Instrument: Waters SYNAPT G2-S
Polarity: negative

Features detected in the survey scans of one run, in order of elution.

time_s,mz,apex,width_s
807,325.184,1.6e3,29
807,344.864,1.2e3,12
807,157.931,1.1e3,12
807,132.868,1.1e3,24
807,134.865,1.1e3,32
807,102.934,6.8e2,28
807,146.923,6.2e2,25
807,119.947,2.3e2,40
812,117.929,3.0e3,17
812,200.882,2.0e3,13
812,280.622,1.7e3,16
812,114.934,1.3e3,28
812,268.869,1.2e3,13
812,279.615,9.4e2,13
812,353.201,7.0e2,20
812,225.061,4.1e2,28
812,136.909,2.8e2,25
812,295.835,2.0e2,44
815,246.075,3.2e3,21
815,224.062,3.0e3,21
815,238.078,1.9e3,16
815,245.067,1.8e3,20
815,168.989,1.3e3,20
815,149.995,8.1e2,40
815,229.874,7.6e2,31
815,261.850,6.5e2,20
815,185.884,5.6e2,31
815,196.920,3.4e2,21
820,194.905,1.3e3,48
820,150.916,9.6e2,48
820,102.949,7.0e2,36
820,225.897,5.8e2,23
820,206.972,4.9e2,64
820,232.059,4.8e2,21
820,148.900,4.6e2,33
820,184.876,4.5e2,25
820,137.899,3.8e2,23
820,395.189,3.8e2,21
820,215.869,3.5e2,20
820,187.881,2.6e2,44
820,231.871,2.4e2,36
820,222.845,2.1e2,20
820,492.773,1.7e2,33
824,190.929,1.6e3,31
824,143.935,1.0e3,31
824,307.855,9.7e2,36
824,135.902,9.2e2,28
824,263.865,8.2e2,16
824,395.780,5.9e2,40
824,391.843,5.5e2,28
824,427.858,5.4e2,69
824,233.931,5.4e2,45
824,375.843,5.3e2,25
824,443.829,5.0e2,36
824,428.794,4.8e2,36
824,191.936,4.3e2,20
824,339.828,3.7e2,20
824,437.847,3.4e2,33
824,776.634,3.0e2,23
824,221.878,2.9e2,28
824,379.821,2.6e2,36
824,308.863,2.5e2,41
824,285.909,2.5e2,28
824,495.844,2.1e2,28
824,445.832,1.7e2,36
824,563.833,1.4e2,31
828,356.830,2.6e3,36
828,207.931,2.3e3,36
828,262.858,2.0e3,28
828,146.937,1.5e3,28
828,291.883,1.1e3,28
828,149.908,9.9e2,61
828,294.830,9.2e2,41
828,350.858,8.9e2,25
828,278.854,6.6e2,44
828,354.835,5.7e2,51
828,407.815,4.9e2,25
828,279.856,4.8e2,41
828,495.740,4.6e2,23
828,359.872,4.5e2,41
828,550.799,4.3e2,28
828,582.774,4.2e2,43
828,311.833,4.1e2,33
828,605.754,4.0e2,36
828,537.769,3.7e2,15
828,496.785,2.8e2,59
828,475.804,2.8e2,20
828,387.830,2.7e2,41
828,410.812,2.4e2,25
828,506.771,2.2e2,31
828,393.785,2.2e2,28
828,392.778,2.2e2,69
828,673.742,2.1e2,20
828,446.763,1.3e2,28
832,424.818,1.8e3,36
832,240.906,1.3e3,44
832,488.828,1.2e3,31
832,211.908,9.9e2,48
832,323.855,6.9e2,64
832,556.814,6.0e2,31
832,482.810,5.5e2,23
832,463.769,5.2e2,16
832,218.868,4.6e2,41
832,346.840,4.5e2,31
832,247.893,4.0e2,36
832,595.698,3.7e2,36
832,245.896,3.5e2,31
832,388.802,3.1e2,48
832,486.790,2.9e2,41
832,237.928,2.9e2,20
832,342.825,2.9e2,31
832,496.780,2.5e2,25
832,508.774,2.3e2,33
832,591.726,2.2e2,25
832,378.775,2.1e2,23
835,492.804,8.2e2,40
835,117.936,6.4e2,48
835,166.910,5.5e2,60
835,152.923,4.3e2,40
835,418.845,4.2e2,40
835,422.821,4.0e2,28
835,197.903,3.9e2,15
835,576.757,3.6e2,23
835,149.928,3.0e2,48
835,543.789,2.3e2,67
835,366.891,2.0e2,28
835,660.716,1.9e2,31
840,167.918,1.1e3,41
840,475.838,7.5e2,67
840,560.789,4.1e2,20
840,205.933,3.2e2,40
840,193.918,2.9e2,40
840,692.790,2.2e2,40
840,162.931,2.1e2,44
840,491.809,2.0e2,43
840,340.867,1.5e2,28
840,151.897,1.4e2,24
843,459.830,4.8e2,43
843,312.840,1.7e2,33
848,245.893,3.2e2,31
848,369.861,3.0e2,28
848,244.880,2.7e2,51
848,358.830,2.5e2,28
848,456.790,2.4e2,41
848,208.933,1.9e2,36
851,478.772,2.5e2,51
851,272.879,2.2e2,28
851,281.853,1.8e2,28
851,226.877,1.6e2,20
851,469.820,1.6e2,41
851,711.736,1.1e2,36
856,241.906,2.8e2,48
856,439.819,1.8e2,20
860,180.924,1.6e2,28
863,527.814,3.4e2,36
863,391.824,1.2e2,33
868,601.821,3.3e2,36
868,322.914,2.6e2,36
868,597.776,1.3e2,33
871,145.062,3.2e2,56
871,401.831,2.1e2,31
871,376.876,2.0e2,33
876,311.168,1.8e2,28
876,372.902,1.4e2,28
879,611.807,2.0e2,41
884,248.898,4.7e2,36
